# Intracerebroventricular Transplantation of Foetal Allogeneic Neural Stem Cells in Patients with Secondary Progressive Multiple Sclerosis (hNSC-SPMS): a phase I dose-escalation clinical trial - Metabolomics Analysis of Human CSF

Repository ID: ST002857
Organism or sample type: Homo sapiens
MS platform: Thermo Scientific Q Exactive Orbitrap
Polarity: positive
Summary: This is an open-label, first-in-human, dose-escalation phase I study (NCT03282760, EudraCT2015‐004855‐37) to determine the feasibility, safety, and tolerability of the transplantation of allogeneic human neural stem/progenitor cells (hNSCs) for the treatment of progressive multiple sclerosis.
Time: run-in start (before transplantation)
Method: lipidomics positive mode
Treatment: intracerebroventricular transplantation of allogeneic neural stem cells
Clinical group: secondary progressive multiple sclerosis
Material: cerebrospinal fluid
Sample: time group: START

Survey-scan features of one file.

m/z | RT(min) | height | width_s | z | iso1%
286.860 | 0.38 | 2.3e5 | 5 | - | -
418.989 | 0.38 | 2.2e5 | 6 | - | -
250.178 | 0.38 | 1.9e5 | 20 | - | -
399.178 | 0.38 | 1.8e5 | 9 | - | -
366.866 | 0.38 | 1.5e5 | 5 | - | -
415.052 | 0.38 | 1.3e5 | 6 | - | -
441.224 | 0.40 | 2.1e5 | 10 | - | -
341.034 | 0.40 | 2.0e5 | 6 | - | -
286.996 | 0.40 | 1.4e5 | 24 | - | -
352.968 | 0.40 | 1.2e5 | 26 | - | -
307.077 | 0.42 | 1.0e5 | 5 | - | -
516.974 | 0.42 | 8.0e4 | 19 | - | -
379.130 | 0.42 | 7.9e4 | 10 | - | -
320.940 | 0.42 | 7.6e4 | 6 | - | -
204.993 | 0.42 | 7.4e4 | 44 | - | -
302.974 | 0.42 | 5.9e4 | 44 | - | -
249.001 | 0.45 | 1.6e5 | 36 | - | -
649.123 | 0.45 | 1.4e5 | 11 | - | -
651.122 | 0.45 | 7.1e4 | 8 | - | -
598.977 | 0.45 | 6.7e4 | 17 | - | -
457.198 | 0.45 | 5.7e4 | 19 | - | -
304.008 | 0.45 | 5.2e4 | 35 | - | -
297.006 | 0.47 | 5.8e4 | 12 | - | -
413.090 | 0.47 | 5.2e4 | 12 | - | -
837.001 | 0.47 | 4.5e4 | 9 | - | -
844.986 | 0.47 | 4.2e4 | 12 | - | -
460.269 | 0.49 | 2.5e5 | 6 | - | -
281.138 | 0.49 | 2.4e5 | 5 | - | -
657.018 | 0.49 | 2.0e5 | 17 | 1 | 34
502.316 | 0.49 | 1.8e5 | 5 | 1 | 30
590.993 | 0.49 | 1.4e5 | 18 | 1 | 22
672.995 | 0.49 | 8.4e4 | 17 | - | -
821.024 | 0.49 | 7.2e4 | 12 | - | -
754.998 | 0.49 | 6.4e4 | 13 | - | -
360.958 | 0.49 | 5.9e4 | 31 | - | -
288.030 | 0.49 | 5.9e4 | 9 | - | -
321.085 | 0.49 | 4.9e4 | 6 | - | -
446.253 | 0.49 | 4.3e4 | 6 | - | -
903.026 | 0.49 | 3.8e4 | 10 | - | -
532.951 | 0.49 | 3.3e4 | 19 | - | -
550.972 | 0.49 | 3.2e4 | 8 | - | -
739.021 | 0.51 | 1.2e5 | 14 | 1 | 35
147.113 | 0.51 | 4.0e4 | 17 | - | -
696.957 | 0.51 | 3.5e4 | 12 | - | -
154.084 | 0.51 | 2.8e4 | 15 | - | -
206.027 | 0.53 | 1.3e5 | 45 | - | -
409.256 | 0.53 | 4.1e4 | 17 | - | -
251.149 | 0.53 | 2.0e4 | 15 | - | -
508.990 | 0.55 | 2.3e5 | 23 | 1 | 20
353.070 | 0.55 | 1.3e5 | 8 | - | -
281.952 | 0.55 | 5.3e4 | 44 | - | -
617.005 | 0.55 | 4.6e4 | 13 | - | -
426.987 | 0.57 | 2.2e5 | 28 | 1 | 12
288.992 | 0.57 | 1.4e5 | 32 | - | -
248.005 | 0.57 | 1.2e5 | 39 | - | -
452.998 | 0.57 | 8.3e4 | 23 | - | -
363.955 | 0.57 | 7.9e4 | 37 | - | -
535.002 | 0.57 | 6.0e4 | 18 | - | -
370.995 | 0.57 | 5.5e4 | 26 | - | -
185.128 | 0.57 | 2.8e4 | 40 | - | -
290.978 | 0.57 | 2.4e4 | 10 | - | -
208.025 | 0.57 | 2.1e4 | 9 | - | -
228.232 | 0.57 | 2.0e4 | 35 | - | -
225.148 | 0.60 | 5.8e4 | 8 | - | -
198.989 | 0.60 | 5.7e4 | 43 | - | -
323.078 | 0.60 | 2.3e4 | 5 | - | -
368.999 | 0.60 | 2.3e4 | 22 | - | -
384.977 | 0.60 | 2.3e4 | 24 | - | -
415.151 | 0.62 | 5.6e4 | 21 | - | -
183.011 | 0.62 | 5.5e4 | 44 | - | -
356.028 | 0.62 | 3.4e4 | 5 | - | -
357.025 | 0.62 | 3.0e4 | 7 | - | -
489.071 | 0.62 | 2.9e4 | 8 | - | -
364.016 | 0.62 | 2.3e4 | 7 | - | -
490.228 | 0.62 | 2.2e4 | 7 | - | -
218.175 | 0.62 | 2.1e4 | 12 | - | -
429.047 | 0.64 | 2.6e5 | 8 | 1 | 30
241.036 | 0.64 | 7.7e4 | 48 | - | -
435.055 | 0.64 | 3.5e4 | 5 | - | -
391.091 | 0.64 | 3.3e4 | 5 | - | -
417.124 | 0.64 | 2.3e4 | 5 | - | -
345.046 | 0.66 | 1.3e5 | 8 | 1 | 28
279.030 | 0.66 | 1.1e5 | 6 | - | -
339.042 | 0.66 | 9.2e4 | 9 | - | -
286.037 | 0.66 | 7.3e4 | 6 | - | -
345.059 | 0.66 | 5.2e4 | 5 | - | -
301.012 | 0.66 | 5.0e4 | 5 | - | -
367.041 | 0.66 | 4.9e4 | 8 | - | -
361.024 | 0.66 | 4.7e4 | 8 | - | -
367.029 | 0.66 | 4.5e4 | 5 | - | -
326.064 | 0.66 | 4.3e4 | 8 | - | -
287.035 | 0.66 | 4.2e4 | 9 | - | -
206.989 | 0.66 | 2.2e4 | 35 | - | -
309.206 | 0.68 | 1.4e5 | 6 | - | -
407.101 | 0.68 | 5.6e4 | 5 | - | -
385.119 | 0.68 | 4.2e4 | 5 | - | -
369.262 | 0.68 | 3.2e4 | 9 | - | -
225.072 | 0.68 | 2.6e4 | 9 | - | -
420.331 | 0.68 | 2.2e4 | 12 | - | -
568.999 | 0.70 | 3.1e4 | 31 | - | -
553.021 | 0.70 | 3.0e4 | 31 | - | -
367.245 | 0.70 | 3.0e4 | 9 | - | -
505.198 | 0.73 | 5.1e4 | 19 | - | -
289.980 | 0.73 | 2.7e4 | 23 | - | -
285.117 | 0.75 | 2.3e5 | 8 | - | -
302.057 | 0.75 | 9.3e4 | 6 | - | -
253.016 | 0.75 | 6.9e4 | 6 | - | -
270.067 | 0.75 | 6.7e4 | 5 | - | -
289.076 | 0.75 | 6.5e4 | 6 | - | -
208.031 | 0.75 | 6.2e4 | 5 | - | -
253.996 | 0.75 | 5.9e4 | 5 | - | -
471.018 | 0.75 | 4.9e4 | 39 | - | -
441.047 | 0.75 | 4.4e4 | 5 | - | -
705.211 | 0.75 | 3.8e4 | 37 | - | -
743.239 | 0.75 | 3.4e4 | 28 | - | -
209.128 | 0.75 | 3.0e4 | 34 | - | -
642.210 | 0.75 | 2.8e4 | 37 | - | -
593.157 | 0.75 | 2.7e4 | 28 | - | -
313.274 | 0.75 | 2.4e4 | 34 | - | -
284.121 | 0.77 | 2.6e5 | 8 | 1 | 13
266.069 | 0.77 | 2.6e5 | 8 | - | -
271.048 | 0.77 | 2.4e5 | 8 | - | -
338.108 | 0.77 | 2.2e5 | 6 | - | -
329.126 | 0.77 | 2.2e5 | 8 | 1 | 16
228.021 | 0.77 | 2.1e5 | 8 | - | -
331.106 | 0.77 | 2.0e5 | 8 | - | -
397.083 | 0.77 | 1.9e5 | 6 | 1 | 39
334.115 | 0.77 | 1.6e5 | 6 | - | -
249.057 | 0.77 | 1.5e5 | 8 | - | -
265.089 | 0.77 | 1.5e5 | 8 | - | -
266.087 | 0.77 | 1.5e5 | 8 | - | -
229.019 | 0.77 | 1.4e5 | 8 | - | -
137.719 | 0.77 | 1.3e5 | 6 | - | -
251.037 | 0.77 | 1.2e5 | 8 | - | -
359.119 | 0.77 | 1.2e5 | 6 | - | -
286.099 | 0.77 | 1.2e5 | 8 | - | -
230.000 | 0.77 | 1.2e5 | 8 | - | -
209.011 | 0.77 | 1.1e5 | 5 | - | -
252.035 | 0.77 | 9.4e4 | 9 | - | -
287.097 | 0.77 | 9.2e4 | 8 | - | -
230.981 | 0.77 | 8.1e4 | 9 | - | -
288.078 | 0.77 | 7.7e4 | 6 | - | -
419.078 | 0.77 | 7.6e4 | 5 | - | -
230.998 | 0.77 | 7.4e4 | 8 | - | -
375.030 | 0.77 | 7.4e4 | 6 | - | -
210.990 | 0.77 | 7.1e4 | 5 | - | -
343.089 | 0.77 | 7.0e4 | 6 | - | -
192.979 | 0.77 | 6.4e4 | 5 | - | -
419.065 | 0.77 | 6.4e4 | 6 | - | -
284.029 | 0.77 | 5.7e4 | 6 | - | -
271.065 | 0.77 | 5.4e4 | 5 | - | -
318.089 | 0.77 | 5.4e4 | 5 | - | -
413.061 | 0.77 | 5.4e4 | 5 | - | -
254.014 | 0.77 | 5.2e4 | 6 | - | -
268.089 | 0.77 | 5.2e4 | 10 | - | -
290.058 | 0.77 | 4.9e4 | 5 | - | -
441.059 | 0.77 | 4.7e4 | 5 | - | -
183.098 | 0.77 | 4.5e4 | 43 | - | -
179.877 | 0.77 | 4.3e4 | 6 | - | -
209.029 | 0.77 | 4.2e4 | 5 | - | -
308.116 | 0.77 | 3.6e4 | 6 | - | -
144.032 | 0.77 | 3.3e4 | 37 | - | -
350.002 | 0.77 | 3.0e4 | 27 | - | -
670.242 | 0.77 | 2.9e4 | 27 | - | -
214.144 | 0.77 | 2.0e4 | 23 | - | -
519.196 | 0.79 | 8.7e4 | 6 | - | -
295.117 | 0.79 | 8.2e4 | 9 | - | -
135.080 | 0.79 | 7.3e4 | 8 | - | -
529.290 | 0.79 | 6.6e4 | 8 | - | -
516.332 | 0.79 | 4.9e4 | 5 | - | -
128.107 | 0.79 | 4.5e4 | 61 | - | -
239.149 | 0.79 | 2.3e4 | 26 | - | -
446.980 | 0.79 | 2.1e4 | 23 | - | -
446.253 | 0.81 | 1.4e5 | 8 | 1 | 27
397.201 | 0.81 | 1.3e5 | 9 | - | -
206.077 | 0.81 | 1.0e5 | 53 | - | -
180.978 | 0.81 | 7.3e4 | 64 | - | -
488.300 | 0.81 | 6.0e4 | 8 | - | -
490.280 | 0.81 | 4.6e4 | 6 | - | -
362.957 | 0.81 | 4.5e4 | 39 | - | -
455.253 | 0.81 | 4.2e4 | 5 | - | -
513.007 | 0.81 | 3.6e4 | 36 | - | -
242.089 | 0.81 | 2.2e4 | 25 | - | -
183.061 | 0.83 | 1.3e5 | 66 | - | -
222.005 | 0.83 | 1.0e5 | 45 | - | -
486.995 | 0.83 | 5.2e4 | 34 | - | -
241.049 | 0.83 | 2.8e4 | 28 | - | -
230.175 | 0.83 | 2.3e4 | 21 | - | -
171.113 | 0.85 | 3.0e4 | 39 | - | -
242.123 | 0.85 | 2.4e4 | 20 | - | -
168.113 | 0.85 | 2.3e4 | 37 | - | -
200.113 | 0.85 | 2.2e4 | 18 | - | -
389.015 | 0.87 | 9.2e4 | 55 | - | -
199.039 | 0.87 | 4.7e4 | 60 | - | -
391.012 | 0.87 | 3.3e4 | 32 | - | -
280.954 | 0.87 | 2.9e4 | 39 | - | -
364.979 | 0.87 | 2.2e4 | 27 | - | -
188.128 | 0.87 | 1.9e4 | 18 | - | -
142.035 | 0.90 | 1.8e5 | 64 | - | -
227.106 | 0.90 | 9.4e4 | 40 | - | -
222.055 | 0.90 | 7.3e4 | 74 | - | -
431.004 | 0.90 | 5.3e4 | 35 | - | -
442.228 | 0.90 | 1.8e4 | 16 | - | -
208.025 | 0.90 | 1.7e4 | 13 | - | -
353.069 | 0.92 | 4.9e4 | 9 | - | -
508.189 | 0.92 | 2.2e4 | 21 | - | -
364.016 | 0.92 | 2.2e4 | 17 | - | -
204.116 | 0.92 | 2.1e4 | 5 | - | -
415.150 | 0.92 | 2.0e4 | 8 | - | -
404.993 | 0.94 | 6.8e4 | 55 | - | -
202.056 | 0.94 | 4.0e4 | 37 | - | -
199.075 | 0.94 | 3.2e4 | 37 | - | -
505.198 | 0.94 | 2.8e4 | 17 | - | -
486.095 | 0.96 | 6.2e4 | 5 | - | -
188.176 | 0.96 | 1.9e4 | 10 | - | -
323.040 | 0.96 | 1.9e4 | 16 | - | -
390.017 | 0.98 | 3.1e4 | 34 | - | -
582.207 | 0.98 | 2.9e4 | 19 | - | -
225.072 | 0.98 | 2.8e4 | 19 | - | -
142.071 | 0.98 | 1.7e4 | 10 | - | -
349.000 | 1.00 | 6.8e4 | 34 | - | -
160.045 | 1.00 | 4.2e4 | 37 | - | -
307.062 | 1.00 | 3.0e4 | 27 | - | -
363.156 | 1.00 | 2.7e4 | 17 | - | -
156.102 | 1.00 | 2.7e4 | 36 | - | -
457.198 | 1.00 | 2.5e4 | 14 | - | -
319.055 | 1.00 | 2.4e4 | 18 | - | -
158.012 | 1.03 | 1.1e5 | 62 | - | -
179.076 | 1.03 | 5.0e4 | 37 | - | -
420.970 | 1.03 | 2.4e4 | 18 | - | -
300.024 | 1.03 | 2.1e4 | 19 | - | -
405.995 | 1.03 | 1.5e4 | 7 | - | -
413.073 | 1.05 | 2.3e5 | 13 | 1 | 30
429.047 | 1.05 | 7.2e4 | 13 | - | -
166.054 | 1.05 | 4.8e4 | 64 | - | -
383.047 | 1.05 | 3.6e4 | 31 | - | -
374.081 | 1.05 | 2.7e4 | 14 | - | -
381.167 | 1.05 | 2.6e4 | 17 | - | -
471.214 | 1.05 | 2.6e4 | 14 | - | -
325.023 | 1.07 | 4.5e4 | 51 | - | -
243.119 | 1.07 | 4.0e4 | 58 | - | -
182.066 | 1.07 | 2.3e4 | 18 | - | -
246.101 | 1.07 | 1.7e4 | 17 | - | -
487.092 | 1.09 | 1.4e5 | 9 | 1 | 39
297.204 | 1.09 | 8.3e4 | 6 | - | -
385.119 | 1.09 | 7.2e4 | 8 | - | -
503.065 | 1.09 | 6.6e4 | 9 | - | -
465.110 | 1.09 | 4.9e4 | 5 | - | -
448.100 | 1.09 | 4.1e4 | 6 | - | -
407.101 | 1.09 | 3.8e4 | 6 | - | -
331.188 | 1.09 | 3.3e4 | 6 | - | -
153.102 | 1.09 | 3.1e4 | 40 | - | -
139.018 | 1.09 | 1.9e4 | 18 | - | -
241.086 | 1.11 | 2.1e5 | 88 | - | -
309.206 | 1.11 | 2.1e5 | 8 | 1 | 19
244.103 | 1.11 | 1.0e5 | 62 | - | -
274.274 | 1.11 | 3.7e4 | 12 | - | -
290.269 | 1.11 | 2.9e4 | 19 | - | -
144.102 | 1.11 | 2.2e4 | 19 | - | -
485.273 | 1.11 | 2.2e4 | 26 | - | -
246.144 | 1.11 | 2.1e4 | 5 | - | -
329.268 | 1.11 | 1.6e4 | 10 | - | -
202.129 | 1.13 | 5.4e4 | 75 | - | -
262.150 | 1.13 | 3.5e4 | 32 | - | -
143.036 | 1.13 | 2.6e4 | 31 | - | -
160.133 | 1.13 | 2.2e4 | 34 | - | -
327.253 | 1.16 | 7.2e4 | 25 | - | -
360.150 | 1.16 | 4.3e4 | 8 | - | -
334.116 | 1.18 | 2.2e5 | 9 | - | -
413.061 | 1.18 | 1.2e5 | 7 | - | -
419.065 | 1.18 | 9.1e4 | 6 | - | -
361.102 | 1.18 | 4.6e4 | 33 | - | -
204.090 | 1.18 | 4.3e4 | 65 | - | -
569.192 | 1.18 | 3.8e4 | 60 | - | -
286.099 | 1.20 | 2.6e5 | 9 | 1 | 20
208.031 | 1.20 | 2.4e5 | 6 | - | -
230.998 | 1.20 | 2.4e5 | 6 | - | -
284.029 | 1.20 | 2.3e5 | 7 | - | -
287.097 | 1.20 | 2.3e5 | 9 | - | -
140.002 | 1.20 | 2.2e5 | 93 | - | -
253.016 | 1.20 | 2.2e5 | 6 | - | -
289.076 | 1.20 | 2.2e5 | 6 | - | -
288.078 | 1.20 | 2.2e5 | 6 | - | -
192.979 | 1.20 | 2.1e5 | 6 | - | -
153.003 | 1.20 | 2.1e5 | 5 | - | -
194.030 | 1.20 | 2.1e5 | 5 | - | -
303.055 | 1.20 | 2.0e5 | 7 | - | -
193.050 | 1.20 | 1.9e5 | 5 | - | -
270.068 | 1.20 | 1.8e5 | 7 | - | -
254.014 | 1.20 | 1.8e5 | 6 | - | -
133.013 | 1.20 | 1.7e5 | 7 | - | -
177.126 | 1.20 | 1.7e5 | 6 | - | -
433.062 | 1.20 | 1.7e5 | 5 | - | -
171.031 | 1.20 | 1.5e5 | 5 | - | -
194.047 | 1.20 | 1.5e5 | 5 | - | -
268.089 | 1.20 | 1.4e5 | 6 | - | -
271.065 | 1.20 | 1.3e5 | 7 | - | -
449.050 | 1.20 | 1.3e5 | 5 | - | -
208.040 | 1.20 | 1.2e5 | 6 | - | -
291.056 | 1.20 | 1.2e5 | 6 | - | -
308.025 | 1.20 | 1.2e5 | 9 | - | -
134.640 | 1.20 | 1.1e5 | 7 | - | -
147.066 | 1.20 | 9.3e4 | 5 | - | -
234.007 | 1.20 | 8.9e4 | 5 | - | -
447.164 | 1.20 | 8.9e4 | 6 | - | -
291.038 | 1.20 | 8.6e4 | 7 | - | -
438.615 | 1.20 | 8.3e4 | 7 | - | -
272.047 | 1.20 | 8.1e4 | 7 | - | -
396.069 | 1.20 | 7.9e4 | 9 | - | -
247.012 | 1.20 | 7.4e4 | 6 | - | -
125.100 | 1.20 | 7.2e4 | 5 | - | -
273.045 | 1.20 | 7.1e4 | 6 | - | -
176.984 | 1.20 | 7.1e4 | 11 | - | -
327.147 | 1.20 | 6.9e4 | 7 | - | -
479.319 | 1.20 | 6.4e4 | 28 | - | -
333.085 | 1.20 | 6.2e4 | 10 | - | -
515.065 | 1.20 | 5.3e4 | 6 | - | -
328.090 | 1.20 | 5.0e4 | 29 | - | -
268.066 | 1.20 | 5.0e4 | 6 | - | -
201.063 | 1.20 | 4.6e4 | 48 | - | -
255.232 | 1.20 | 4.4e4 | 36 | - | -
269.977 | 1.20 | 4.3e4 | 7 | - | -
200.023 | 1.20 | 4.3e4 | 58 | - | -
467.262 | 1.20 | 4.2e4 | 30 | - | -
154.097 | 1.20 | 4.1e4 | 61 | - | -
593.157 | 1.20 | 4.0e4 | 21 | - | -
184.057 | 1.20 | 3.5e4 | 49 | - | -
192.091 | 1.22 | 2.4e5 | 5 | - | -
373.080 | 1.22 | 2.3e5 | 10 | - | -
267.034 | 1.22 | 2.3e5 | 6 | - | -
153.021 | 1.22 | 1.5e5 | 5 | - | -
253.996 | 1.22 | 1.5e5 | 6 | - | -
170.034 | 1.22 | 1.5e5 | 6 | - | -
290.058 | 1.22 | 1.1e5 | 7 | - | -
172.133 | 1.22 | 1.0e5 | 104 | - | -
345.102 | 1.22 | 9.0e4 | 6 | - | -
345.067 | 1.22 | 8.5e4 | 6 | - | -
308.116 | 1.22 | 7.4e4 | 7 | - | -
310.096 | 1.22 | 6.6e4 | 6 | - | -
168.102 | 1.22 | 6.0e4 | 64 | - | -
184.045 | 1.22 | 5.9e4 | 67 | - | -
178.476 | 1.22 | 5.8e4 | 5 | - | -
455.253 | 1.22 | 4.7e4 | 6 | - | -
177.102 | 1.22 | 4.1e4 | 6 | - | -
540.147 | 1.22 | 3.0e4 | 49 | - | -
411.250 | 1.24 | 1.2e5 | 6 | - | -
397.292 | 1.24 | 8.5e4 | 11 | - | -
431.348 | 1.24 | 8.2e4 | 11 | - | -
435.135 | 1.24 | 6.8e4 | 4 | - | -
146.117 | 1.24 | 5.2e4 | 65 | - | -
597.200 | 1.24 | 4.2e4 | 60 | - | -
277.176 | 1.24 | 3.5e4 | 32 | - | -
197.128 | 1.24 | 3.0e4 | 59 | - | -
271.226 | 1.24 | 2.9e4 | 41 | - | -
163.063 | 1.24 | 2.9e4 | 43 | - | -
373.294 | 1.26 | 1.9e5 | 8 | - | -
390.321 | 1.26 | 1.1e5 | 10 | - | -
596.202 | 1.26 | 6.3e4 | 60 | - | -
140.986 | 1.26 | 4.5e4 | 57 | - | -
304.300 | 1.26 | 4.1e4 | 9 | - | -
349.000 | 1.28 | 6.5e4 | 15 | - | -
157.097 | 1.28 | 2.9e4 | 53 | - | -
367.070 | 1.30 | 8.7e4 | 52 | 1 | 30
303.077 | 1.30 | 5.3e4 | 46 | - | -
262.150 | 1.30 | 4.5e4 | 14 | - | -
198.989 | 1.30 | 3.8e4 | 14 | - | -
307.062 | 1.30 | 2.9e4 | 11 | - | -
322.990 | 1.32 | 5.9e4 | 47 | - | -
335.125 | 1.32 | 4.8e4 | 16 | - | -
203.088 | 1.32 | 3.9e4 | 15 | - | -
330.009 | 1.32 | 3.9e4 | 11 | - | -
371.315 | 1.32 | 3.5e4 | 14 | - | -
281.952 | 1.32 | 3.3e4 | 14 | - | -
202.056 | 1.32 | 3.2e4 | 11 | - | -
183.098 | 1.32 | 2.9e4 | 13 | - | -
183.113 | 1.32 | 2.2e4 | 8 | - | -
290.269 | 1.34 | 4.1e4 | 15 | - | -
186.086 | 1.34 | 3.4e4 | 10 | - | -
242.089 | 1.34 | 2.5e4 | 9 | - | -
486.095 | 1.36 | 8.7e4 | 6 | - | -
209.081 | 1.36 | 4.4e4 | 15 | - | -
204.993 | 1.36 | 3.9e4 | 11 | - | -
284.295 | 1.36 | 3.3e4 | 13 | - | -
426.987 | 1.36 | 2.4e4 | 8 | - | -
263.134 | 1.38 | 6.4e4 | 62 | - | -
496.340 | 1.38 | 6.3e4 | 9 | - | -
301.141 | 1.38 | 5.4e4 | 40 | - | -
274.274 | 1.38 | 4.4e4 | 16 | - | -
523.097 | 1.38 | 3.1e4 | 8 | - | -
284.972 | 1.38 | 3.1e4 | 13 | - | -
319.055 | 1.38 | 2.7e4 | 10 | - | -
218.106 | 1.41 | 4.7e4 | 46 | - | -
265.168 | 1.41 | 4.3e4 | 15 | - | -
179.076 | 1.41 | 4.2e4 | 15 | - | -
286.078 | 1.41 | 4.1e4 | 40 | - | -
437.272 | 1.41 | 3.5e4 | 34 | - | -
171.113 | 1.41 | 3.0e4 | 15 | - | -
471.018 | 1.41 | 2.6e4 | 10 | - | -
177.080 | 1.41 | 2.3e4 | 9 | - | -
539.128 | 1.43 | 1.0e5 | 4 | - | -
